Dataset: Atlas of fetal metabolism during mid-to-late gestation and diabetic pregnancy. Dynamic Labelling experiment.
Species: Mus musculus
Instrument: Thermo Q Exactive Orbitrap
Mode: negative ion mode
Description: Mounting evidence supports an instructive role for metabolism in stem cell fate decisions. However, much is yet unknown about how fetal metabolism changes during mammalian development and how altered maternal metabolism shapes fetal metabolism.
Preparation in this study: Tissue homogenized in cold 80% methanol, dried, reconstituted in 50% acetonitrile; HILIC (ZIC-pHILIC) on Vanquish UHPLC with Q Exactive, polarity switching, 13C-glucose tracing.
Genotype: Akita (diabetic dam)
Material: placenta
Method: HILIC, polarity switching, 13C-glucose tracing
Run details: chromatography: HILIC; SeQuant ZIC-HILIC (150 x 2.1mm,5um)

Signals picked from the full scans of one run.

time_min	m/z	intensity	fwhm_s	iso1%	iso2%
19.34	130.050	1.5e4	65	-	-
19.34	132.029	1.5e4	78	-	-
19.34	221.154	1.4e4	78	-	-
19.34	96.044	1.1e4	29	-	-
19.34	262.144	1.0e4	20	-	-
19.40	139.006	1.6e5	366	-	-
19.40	162.956	4.9e4	234	-	-
19.40	111.007	4.0e4	346	-	-
19.40	562.855	3.7e4	85	-	-
19.40	432.897	2.6e4	346	-	-
19.40	644.816	2.1e4	238	-	-
19.40	352.840	1.7e4	424	-	-
19.40	94.995	1.4e4	49	-	-
19.40	99.007	1.4e4	62	-	-
19.40	315.040	1.4e4	75	-	-
19.40	177.091	1.2e4	39	-	-
19.40	544.844	1.2e4	62	-	-
19.45	191.018	1.6e5	343	-	-
19.45	466.867	4.3e4	114	-	-
19.45	316.882	3.0e4	457	-	-
19.45	389.890	2.5e4	124	-	-
19.45	156.955	2.1e4	105	-	-
19.51	329.923	8.4e4	377	-	-
19.51	526.846	3.0e4	277	-	-
19.51	630.777	2.8e4	353	-	-
19.51	366.850	1.7e4	65	-	-
19.51	548.828	1.5e4	46	-	-
19.51	412.861	1.3e4	256	-	-
19.56	485.877	5.9e4	91	-	-
19.56	292.915	4.6e4	287	-	-
19.56	352.882	3.4e4	234	-	-
19.56	296.874	3.3e4	447	-	-
19.56	552.800	2.8e4	317	-	-
19.56	274.891	2.4e4	221	-	-
19.56	354.902	2.0e4	366	-	-
19.56	196.061	1.6e4	231	-	-
19.56	169.060	1.5e4	32	-	-
19.56	118.003	1.4e4	19	-	-
19.56	84.019	1.4e4	45	-	-
19.56	142.050	1.4e4	42	-	-
19.56	200.956	1.4e4	16	-	-
19.56	117.054	1.3e4	39	-	-
19.56	133.013	1.3e4	108	-	-
19.61	251.946	4.6e4	383	-	-
19.61	486.875	4.0e4	101	-	-
19.61	430.817	1.7e4	326	-	-
19.67	332.895	4.7e4	457	-	-
19.67	566.839	4.5e4	284	-	-
19.67	430.858	3.4e4	244	-	-
19.67	254.930	2.5e4	300	-	-
19.67	156.011	2.0e4	829	-	-
19.67	162.077	1.4e4	52	-	-
19.67	255.099	1.1e4	45	-	-
19.72	408.897	1.5e5	124	-	-
19.72	388.890	1.1e5	130	-	-
19.72	354.877	9.3e4	500	-	-
19.72	330.859	2.2e4	380	-	-
19.72	88.987	2.1e4	215	-	-
19.72	94.982	2.1e4	26	-	-
19.72	124.990	1.7e4	465	-	-
19.72	390.887	1.5e4	78	-	-
19.72	290.028	1.4e4	81	-	-
19.72	350.859	1.3e4	16	-	-
19.78	411.088	4.6e4	208	-	-
19.78	248.079	1.5e4	33	-	-
19.78	94.040	1.4e4	75	-	-
19.78	183.101	1.4e4	592	-	-
19.78	220.948	1.3e4	20	-	-
19.78	358.891	1.1e4	32	-	-
19.83	310.913	5.9e4	377	-	-
19.83	255.918	2.6e4	431	-	-
19.83	240.088	1.5e4	58	-	-
19.83	547.953	1.4e4	356	-	-
19.83	230.104	1.2e4	23	-	-
19.83	214.938	1.1e4	23	-	-
19.83	117.019	1.1e4	19	-	-
19.88	277.183	1.7e4	554	-	-
19.88	567.838	1.3e4	39	-	-
19.94	510.874	2.6e4	370	-	-
19.94	94.982	2.2e4	13	-	-
19.94	156.955	2.1e4	33	-	-
19.99	136.948	3.4e4	380	-	-
19.99	436.868	1.5e4	322	-	-
20.05	155.958	4.4e4	390	-	-
20.05	662.826	1.8e4	265	-	-
20.05	114.055	1.2e4	26	-	-
20.05	143.035	1.2e4	58	-	-
20.05	149.059	1.1e4	36	-	-
20.10	252.944	3.0e4	350	-	-
20.16	162.077	1.6e4	55	-	-
20.21	488.861	3.7e4	316	-	-
20.21	96.019	1.2e4	29	-	-
20.27	232.936	1.4e5	400	-	-
20.27	315.884	4.1e4	466	-	-
20.27	156.955	2.1e4	49	-	-
20.27	382.864	1.5e4	55	-	-
20.27	96.044	1.3e4	39	-	-
20.27	97.028	1.3e4	29	-	-
20.32	652.758	1.6e4	304	-	-
20.32	178.933	1.3e4	81	-	-
